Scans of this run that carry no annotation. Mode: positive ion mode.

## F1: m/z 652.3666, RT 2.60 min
m/z  intensity
652.367  1941
635.357  894
634.356  2142
436.248  477
427.247  473
419.221  335
340.193  407
339.189  2107
322.162  1378
321.177  906
315.159  1652
314.156  10000
276.152  457
226.095  667
217.094  2686
211.119  449
209.068  473
208.082  1169
181.068  341

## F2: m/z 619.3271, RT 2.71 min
m/z  intensity
619.328  5972
601.317  387
540.003  367
489.286  377
488.283  1178
473.218  339
392.227  396
391.225  1597
377.161  686
376.158  3091
358.147  760
341.169  324
245.147  1268
245.105  958
244.144  10000
244.110  407
229.131  440
229.077  1691
226.132  1079
217.108  968
201.079  1613
181.068  432
147.079  1333
129.064  725
120.041  1748
104.010  1098
70.014  595

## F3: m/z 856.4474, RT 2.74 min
m/z  intensity
856.448  2798
710.394  328
709.391  883
645.336  733
644.334  3362
643.331  10000
642.346  386
625.320  387
611.322  435
610.319  1290
497.273  580
497.232  625
496.272  2402
468.276  514
398.202  938
397.199  4365
369.203  1448
285.110  565
284.107  4084
256.109  300
214.094  547
186.096  721
155.048  451

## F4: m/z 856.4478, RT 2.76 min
m/z  intensity
856.447  2406
710.394  333
709.390  798
645.336  707
644.333  3284
643.331  10000
625.319  379
611.322  413
610.319  1260
497.274  591
497.232  669
496.272  2451
468.276  521
398.202  961
397.199  4524
369.202  1495
285.110  626
284.107  4431
256.109  312
214.094  590
186.095  775
155.048  489

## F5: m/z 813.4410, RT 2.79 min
m/z  intensity
813.442  3008
627.372  529
598.327  1932
597.324  6055
579.314  706
569.329  643
530.306  508
529.303  2798
528.300  10000
510.289  710
498.252  992
496.273  1395
440.244  731
387.178  573
383.183  1456
319.155  635
318.152  4207
313.180  1489
312.177  8633
294.165  1788
286.122  1097
268.147  507
244.108  1726
217.094  4385
211.119  2810
199.081  543
187.043  665
183.121  1947

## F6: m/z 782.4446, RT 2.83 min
m/z  intensity
782.444  749
557.317  532
556.314  2878
555.312  10000
458.255  734
427.247  401
409.235  661
325.173  405
308.181  1005
248.103  424
228.111  609
200.113  727

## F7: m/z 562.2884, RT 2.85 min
m/z  intensity
360.183  756
316.118  479
230.135  1249
229.132  10000
203.076  1263
185.064  2131
175.078  1178
130.049  506
104.010  1200
70.014  515

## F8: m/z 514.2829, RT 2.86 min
m/z  intensity
230.135  1292
229.132  10000
187.043  1265
183.120  497
159.044  1265
72.030  327
70.014  935

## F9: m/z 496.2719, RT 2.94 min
m/z  intensity
379.187  816
352.193  2072
351.191  8945
328.210  595
283.123  306
267.098  1423
266.095  9854
240.150  427
238.097  1412
231.148  471
229.131  625
211.119  1589
197.102  400
184.124  1305
183.121  10000
183.048  1714
169.030  828
155.048  922
127.049  351
120.042  317
86.049  710
70.014  3713

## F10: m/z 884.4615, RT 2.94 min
m/z  intensity
884.462  10000
882.484  465
767.382  396
712.361  400
711.360  1140
710.357  2964
682.361  723
598.272  595
597.269  1660
544.277  537
521.269  694
517.285  686
516.282  2520
466.225  555
440.287  497
440.244  360
439.284  1069
427.248  488
369.166  570
351.154  342
342.172  826
340.119  330
314.159  364
288.176  436
229.132  342
229.078  1067
211.119  455
201.079  427

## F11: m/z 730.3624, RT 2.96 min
m/z  intensity
730.363  10000
489.286  397
488.282  1351
487.196  289
459.200  492
391.224  470
341.122  330
340.119  1774
245.147  1130
245.107  436
244.144  8589
226.132  1160
218.112  265
217.109  1896
147.078  765
129.064  444
70.014  678

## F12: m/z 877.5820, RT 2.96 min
m/z  intensity
441.290  359
440.288  2578
439.285  10000
326.194  784
325.217  409
324.214  2142
229.132  602
211.119  1818
183.120  403

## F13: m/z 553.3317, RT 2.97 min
m/z  intensity
327.197  1807
326.194  10000
325.173  338
230.135  1078
229.132  7705
228.111  710
211.119  649
201.116  300
200.113  2720
195.086  351
183.120  406
183.084  409
155.084  397
126.017  345
86.050  372
70.014  544

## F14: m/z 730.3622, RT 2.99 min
m/z  intensity
730.363  10000
489.286  425
488.282  1432
487.196  339
459.200  538
391.224  527
341.123  382
340.120  2034
245.148  1255
245.107  486
244.144  9575
226.132  1255
218.112  307
217.109  2175
147.078  897
129.065  561
70.014  731

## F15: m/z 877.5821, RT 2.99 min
m/z  intensity
659.341  457
441.291  383
440.288  2500
439.285  10000
326.194  826
325.217  422
324.214  2219
229.132  617
211.119  1902
183.120  410

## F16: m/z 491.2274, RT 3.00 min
m/z  intensity
491.228  1993
378.158  534
377.161  1910
376.159  8140
361.184  533
360.180  2429
358.146  820
328.152  1395
264.123  837
263.120  5073
246.110  1031
245.107  6519
230.081  576
229.077  4460
218.112  1497
217.109  10000
202.082  566
201.079  5254
181.068  1984
173.080  611
121.045  586
120.041  6699
116.030  3684
105.013  363
104.010  5762
70.014  1727

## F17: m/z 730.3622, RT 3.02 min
m/z  intensity
730.363  10000
489.286  395
488.282  1440
487.197  302
459.201  467
391.224  518
341.123  313
340.120  1945
245.147  1193
245.107  489
244.144  9316
226.132  1252
218.112  320
217.109  2112
147.078  908
129.064  608
70.014  761

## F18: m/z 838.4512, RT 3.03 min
m/z  intensity
838.452  9399
742.401  349
741.396  818
659.340  428
610.342  914
609.340  2986
596.330  649
595.327  3245
594.324  10000
581.344  790
577.297  717
512.284  562
462.266  421
440.243  610
399.194  602
366.210  1317
365.208  6240
344.169  368
338.214  930
337.211  5225
252.114  1188
245.108  1294
231.094  317
230.091  3005
217.109  657
211.119  444
183.121  810
155.049  869

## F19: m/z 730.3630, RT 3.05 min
m/z  intensity
730.363  9629
728.413  1356
710.400  457
489.285  383
488.282  1439
487.199  351
459.200  545
413.232  1212
391.223  661
344.168  523
341.122  370
340.120  2162
245.147  1289
245.107  1086
244.144  10000
244.108  1498
229.132  557
227.081  321
226.131  1288
226.096  418
218.112  430
217.109  2678
211.119  534
183.120  572
147.078  1042
129.065  726
120.041  424
70.014  1066

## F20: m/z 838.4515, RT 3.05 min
m/z  intensity
838.451  9502
741.398  781
659.342  590
610.343  1324
609.340  3123
596.329  874
595.325  3525
594.325  10000
581.343  917
577.298  767
512.283  719
440.244  934
399.194  721
366.210  1414
365.207  6772
344.169  626
338.214  1077
337.211  5347
326.194  677
284.106  776
252.114  1195
245.107  1582
244.108  659
230.091  3350
217.108  1003
213.099  628
183.121  1167
155.048  855

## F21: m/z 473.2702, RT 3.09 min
m/z  intensity
473.271  8008
377.216  1539
376.213  6099
361.184  475
360.181  1974
342.169  833
280.156  972
279.153  5894
263.120  1416
246.111  931
245.107  5449
229.132  691
218.113  1461
217.109  10000
195.086  1320
167.087  1052
126.017  1672
121.045  488
120.041  5068
98.016  1245
70.014  2556

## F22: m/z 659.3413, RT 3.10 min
m/z  intensity
659.342  3486
588.303  490
542.260  381
492.249  360
491.246  1307
427.247  427
413.211  497
374.161  315
360.180  316
357.202  332
345.172  1763
344.169  10000
326.157  509
316.151  975
298.139  594
247.108  745
245.106  954
229.095  1135
228.082  374
227.079  3662
217.109  798
211.119  432
199.081  1575
183.120  490
169.066  3462
141.067  1901
120.041  1191
70.014  643

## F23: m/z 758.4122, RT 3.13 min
m/z  intensity
758.413  1141
756.395  464
659.341  357
589.305  1251
588.302  3425
530.295  403
491.245  739
471.218  406
427.248  431
415.226  444
387.229  486
345.172  1772
344.169  10000
326.157  435
268.147  1115
247.108  443
245.107  1332
229.132  1241
229.096  500
227.079  2365
217.109  1757
199.081  729
171.082  348
70.014  426

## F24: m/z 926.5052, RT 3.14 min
m/z  intensity
926.506  10000
828.438  875
827.435  2059
730.379  603
684.400  638
683.397  2939
682.394  7148
654.399  722
584.325  792
583.323  2290
571.359  457
555.334  854
554.332  1805
530.295  1265
526.335  424
486.265  750
455.258  1167
441.244  853
413.246  384
373.162  708
355.149  576
344.169  397
342.168  630
294.166  523
245.096  948
229.132  1787
197.101  1569
169.103  975

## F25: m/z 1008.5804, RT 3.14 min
m/z  intensity
1008.580  6914
1006.512  1129
1005.527  3210
1004.527  5005
1002.518  1711
1001.516  2676
781.469  1821
780.467  5410
779.470  10000
681.397  3108
680.399  6025
596.330  1087
594.323  1006
581.327  1346
568.308  1401
567.313  2993
531.296  2325
530.295  7983
468.240  1549
440.243  1003
438.265  1061
339.191  1050
302.134  1097
244.108  999
230.135  1475
230.091  2305
229.132  9077
155.048  1354

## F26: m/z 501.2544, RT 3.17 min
m/z  intensity
484.287  356
476.249  465
408.184  619
399.193  508
365.208  1300
338.213  470
337.211  2500
301.175  526
261.104  1209
252.114  948
245.108  742
240.149  570
233.106  1041
231.094  1163
230.091  10000
217.109  593
213.062  2076
204.112  328
183.121  1461
155.048  1691
136.039  755
133.024  856
120.042  596
70.014  1450

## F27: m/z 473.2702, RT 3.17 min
m/z  intensity
473.271  7207
377.215  1566
376.213  6113
360.181  1884
358.202  327
342.170  916
280.156  1069
279.153  5884
263.120  1561
246.112  821
245.107  5322
239.154  318
229.133  566
218.113  1393
217.109  10000
211.119  744
197.101  349
195.086  1300
183.121  1362
169.103  499
167.087  1107
126.017  1895
121.045  428
120.041  6187
98.016  1210
86.049  509
70.014  3181

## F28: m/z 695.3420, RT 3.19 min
m/z  intensity
695.343  8096
620.309  1278
592.313  1124
548.269  2026
474.238  1636
473.234  6152
446.241  1056
445.238  3584
375.164  2240
374.161  10000
346.165  823
327.161  889
326.157  5742
322.163  709
298.160  756
247.122  775
246.111  846
245.107  5015
244.108  740
229.132  1256
229.096  804
228.082  848
227.080  6562
223.085  1630
217.109  3394
199.081  1427
120.041  2178
70.014  773

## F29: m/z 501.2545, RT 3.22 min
m/z  intensity
484.286  330
476.249  441
415.190  312
408.184  654
399.194  556
387.194  302
366.211  340
365.207  1309
338.214  573
337.211  2507
302.135  322
301.175  548
269.142  349
261.104  1348
252.114  995
245.107  849
240.149  520
233.106  1138
231.093  1083
230.091  10000
217.109  710
213.062  1932
183.121  1538
155.049  1812
136.039  859
133.024  781
120.041  725
70.014  1710

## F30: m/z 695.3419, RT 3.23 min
m/z  intensity
695.343  7480
620.308  1201
592.313  1065
548.271  1941
474.237  1729
473.235  6079
446.240  1036
445.238  3696
392.208  2156
375.164  2465
374.160  10000
346.164  801
327.161  1047
326.158  5977
246.111  852
245.108  5190
229.132  6289
228.083  836
227.080  7056
223.084  1494
217.109  3506
217.058  1779
211.119  1752
199.081  1292
183.120  2190
155.049  1570
120.041  2322
70.014  1576

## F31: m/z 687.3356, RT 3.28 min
m/z  intensity
685.368  2052
647.304  671
619.276  310
535.257  315
535.221  364
534.217  1489
516.206  332
441.247  533
440.244  2233
423.217  328
343.186  468
309.130  557
288.102  915
230.135  1281
229.132  10000
217.058  1844
212.078  1554
189.059  425
184.079  344
183.121  410
167.050  473
70.014  534

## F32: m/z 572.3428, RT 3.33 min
m/z  intensity
572.343  973
475.276  462
474.274  2622
473.271  10000
377.216  807
376.213  3501
360.181  873
342.169  637
294.165  391
279.153  1582
263.120  333
246.110  317
245.108  2012
217.109  2069
198.105  339
197.102  3140
195.086  622
170.106  375
169.103  3452
126.017  873
120.041  917
98.016  447
70.014  1089

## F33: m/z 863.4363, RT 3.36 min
m/z  intensity
863.436  10000
788.403  762
695.343  785
642.334  967
641.331  2434
613.335  991
549.272  1755
548.270  5854
542.259  1353
473.234  1570
445.239  693
413.210  546
397.198  619
374.161  740
360.180  488
327.161  764
326.157  4531
322.163  643
316.150  1081
298.156  516
245.107  839
229.132  832
227.080  3225
217.109  518
199.081  561
169.066  1732
141.067  897
120.041  731

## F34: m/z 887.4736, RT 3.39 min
m/z  intensity
887.474  10000
773.411  533
772.409  1157
744.413  477
628.356  378
627.352  979
562.265  371
512.283  332
505.240  370
481.280  1198
480.277  4697
408.183  370
383.220  699
366.211  742
365.208  3335
338.214  465
337.211  2188
326.194  345
268.148  276
261.104  780
252.114  417
245.107  310
233.106  498
229.132  436
217.109  293
211.119  467
183.121  438
155.049  347

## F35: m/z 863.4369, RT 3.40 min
m/z  intensity
863.436  10000
788.403  846
695.342  770
642.332  1058
641.332  2388
613.334  964
552.373  1417
549.273  1820
548.270  5239
542.260  1460
473.236  1633
374.161  821
360.180  762
327.161  809
326.157  4666
322.162  663
316.151  1182
298.157  688
245.106  1180
244.108  688
229.132  2172
227.080  3586
217.108  658
211.120  674
199.081  814
169.067  2002
141.067  930
120.042  792

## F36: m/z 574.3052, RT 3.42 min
m/z  intensity
572.342  815
495.216  980
479.257  679
477.206  499
474.740  634
474.273  1226
473.271  3733
461.271  1131
376.213  905
366.167  857
364.221  476
326.194  518
251.130  1241
245.106  465
229.132  1797
223.132  582
217.108  482
215.078  2242
211.119  861
197.102  1263
188.083  931
187.080  10000
183.121  734
169.103  1215
142.051  694
116.031  6377
110.030  1741
70.014  1029

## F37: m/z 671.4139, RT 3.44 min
m/z  intensity
475.277  428
474.274  2754
473.271  10000
377.216  474
376.213  1997
360.181  632
342.169  477
279.152  726
245.107  861
217.109  649
199.118  381
195.085  349
171.119  336
126.017  312
120.041  367

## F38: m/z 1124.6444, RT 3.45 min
m/z  intensity
1124.645  6260
929.510  390
928.508  1993
927.506  5742
926.505  10000
880.534  418
829.444  383
828.435  401
827.434  807
783.470  516
782.467  2605
781.465  4778
682.391  514
654.405  411
653.402  929
585.322  455
584.325  1426
583.324  3884
574.353  568
555.328  397
553.376  573
552.373  1444
472.236  999
455.259  1195
454.223  388
344.170  1255
342.169  1010
229.132  1035

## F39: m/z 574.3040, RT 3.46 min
m/z  intensity
572.345  1061
495.215  1178
474.740  718
474.272  1316
473.271  4222
462.274  649
461.270  2591
376.211  1360
366.165  1022
326.190  746
251.130  1416
245.106  1069
230.091  1162
229.131  4206
223.132  974
217.109  1014
215.078  2261
211.119  1374
197.102  1490
197.066  1047
188.082  1081
187.080  10000
183.121  1422
169.102  1237
116.031  7716
110.030  2090
86.049  862
70.014  1549

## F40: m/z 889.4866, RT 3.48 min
m/z  intensity
889.489  6304
887.473  5786
790.419  615
772.409  770
628.354  1699
627.351  4128
530.296  640
482.292  2102
481.280  790
480.277  2856
399.193  714
384.222  2271
383.219  10000
365.208  3013
360.180  1142
337.211  2327
286.159  1132
263.120  1130
261.105  942
245.106  1785
244.107  1207
233.105  616
230.135  618
229.131  3511
217.109  1234
211.119  836
183.120  797
155.048  652

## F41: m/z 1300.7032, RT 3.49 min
m/z  intensity
1300.701  7505
1072.596  616
1071.596  1265
1002.526  697
1001.514  717
840.454  804
839.452  1724
838.451  3857
828.438  638
827.435  1771
772.404  881
707.380  626
610.340  730
609.341  1478
596.326  720
595.325  3787
594.324  10000
552.375  1171
440.245  1270
366.210  652
365.207  2798
360.182  2062
337.209  1508
300.176  847
245.099  670
244.107  827
230.091  1105
229.131  1578

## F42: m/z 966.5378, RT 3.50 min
m/z  intensity
608.348  350
607.346  1060
509.277  594
508.274  2142
480.278  473
459.255  404
409.200  1302
381.204  375
361.184  2225
360.181  10000
263.120  873

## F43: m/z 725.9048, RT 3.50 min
m/z  intensity
625.377  699
624.373  1871
607.357  467
606.362  787
584.325  921
583.324  2413
555.327  338
525.301  906
508.276  561
507.293  379
473.272  598
472.287  406
455.260  764
426.227  321
409.202  446
395.257  761
361.204  427
355.151  409
342.169  603
296.181  1082
246.096  1208
245.093  10000
230.091  774
229.132  439
202.092  330
197.102  441
86.050  311
70.014  311

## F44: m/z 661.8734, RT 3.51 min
m/z  intensity
593.363  424
584.327  660
583.324  2051
555.329  339
497.312  500
496.309  1746
472.286  314
455.259  1047
398.239  354
397.236  1493
360.182  326
355.150  475
345.701  393
344.170  403
342.168  673
298.161  886
297.172  452
296.182  314
246.095  1254
245.092  10000
244.109  380
229.132  692
217.110  332
199.082  343
148.026  332
101.027  490
86.050  581
70.014  527

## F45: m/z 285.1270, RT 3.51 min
m/z  intensity
239.115  361
221.105  609
195.029  460
183.064  310
144.106  564
143.996  1095
141.999  935
141.978  1055
140.994  10000
127.074  2135
126.090  562
122.978  341
113.978  320
112.993  2001
110.030  367
109.059  1196
84.992  456
70.014  320

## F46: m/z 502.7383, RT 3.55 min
m/z  intensity
502.739  10000
493.735  875
481.226  1140
480.724  1898
430.205  1238
429.702  4131
429.201  8779
420.196  1943
407.688  2170
407.187  4390
397.199  821
396.694  1405
384.181  853
380.671  1302
371.666  975
358.658  1292
349.652  792
323.155  878
273.142  3962
245.145  1698
244.110  970
231.127  921
230.090  812
229.132  1595
188.116  1224
121.045  757
120.042  5981
70.014  1190

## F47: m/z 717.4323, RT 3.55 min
m/z  intensity
717.432  2358
699.424  489
490.281  807
489.278  2773
471.267  455
461.282  962
440.287  645
439.284  2046
377.192  530
376.188  2391
360.181  1499
280.130  896
279.127  5425
277.147  407
277.112  782
263.120  645
261.115  677
251.131  1119
244.110  555
230.136  1180
230.090  833
229.132  10000
211.120  1340
183.121  1550
166.030  3044
164.015  883
110.030  598
70.013  645

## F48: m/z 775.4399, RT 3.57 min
m/z  intensity
625.376  1461
624.373  3855
607.359  682
606.361  1373
584.326  1196
583.324  3289
526.304  436
525.301  1543
508.275  764
507.289  490
474.274  392
472.236  558
455.259  721
454.223  417
426.227  511
409.201  643
395.256  1077
345.172  1847
344.169  10000
342.169  532
326.157  393
296.181  1379
247.108  497
230.091  750
229.095  692
227.079  2399
199.081  792
197.102  485

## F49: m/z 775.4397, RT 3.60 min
m/z  intensity
625.376  1238
624.372  3066
607.355  699
606.361  1326
584.326  1158
583.323  3066
526.305  456
525.300  1444
508.276  751
507.289  513
475.277  620
474.274  1021
473.272  695
472.235  447
455.259  831
426.227  474
409.200  668
395.256  1021
345.172  1802
344.169  10000
342.169  598
296.181  1445
247.107  676
230.091  838
229.095  656
227.079  2529
199.081  883
197.102  598

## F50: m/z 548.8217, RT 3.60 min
m/z  intensity
525.301  2646
508.277  1215
507.290  1643
474.274  2729
473.271  10000
426.228  1169
409.201  1384
395.256  2430
376.213  3335
361.204  1213
360.181  862
342.169  1221
297.183  838
296.181  4500
279.153  1998
245.108  1927
230.091  1799
229.132  986
217.109  2131
212.078  945
202.093  1467
197.102  3298
185.063  1232
169.103  2042
140.035  1393
132.065  828
120.041  1476
70.014  1517

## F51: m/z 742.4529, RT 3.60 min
m/z  intensity
742.454  4866
626.375  1277
625.372  3203
597.375  1691
513.287  1020
512.284  3228
484.288  2581
442.304  2566
441.301  10000
400.197  1001
399.195  3347
371.199  1322
370.201  920
325.216  902
324.214  3948
302.134  2664
284.122  2252
274.137  1030
245.106  1388
231.147  2954
229.132  1342
217.108  971
212.122  1119
211.119  9126
183.121  6133
155.048  5156
127.049  1852
120.041  925

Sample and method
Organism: Pseudomonas fluorescens
Acquired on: impact HD
Study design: Four DSMZ bacterial strains were cultured in four DSMZ media at two temperatures and extracted with methanol or water by C18 SPE. The exometabolome was profiled by LC-MS/MS to validate the predicted ngercheumicin nonribosomal peptide cluster of Photobacterium galatheae.
Medium: DSMZ medium 535
Setting: growth temperature 30 C
Strain: DSM 106121
Extract: methanol
Project: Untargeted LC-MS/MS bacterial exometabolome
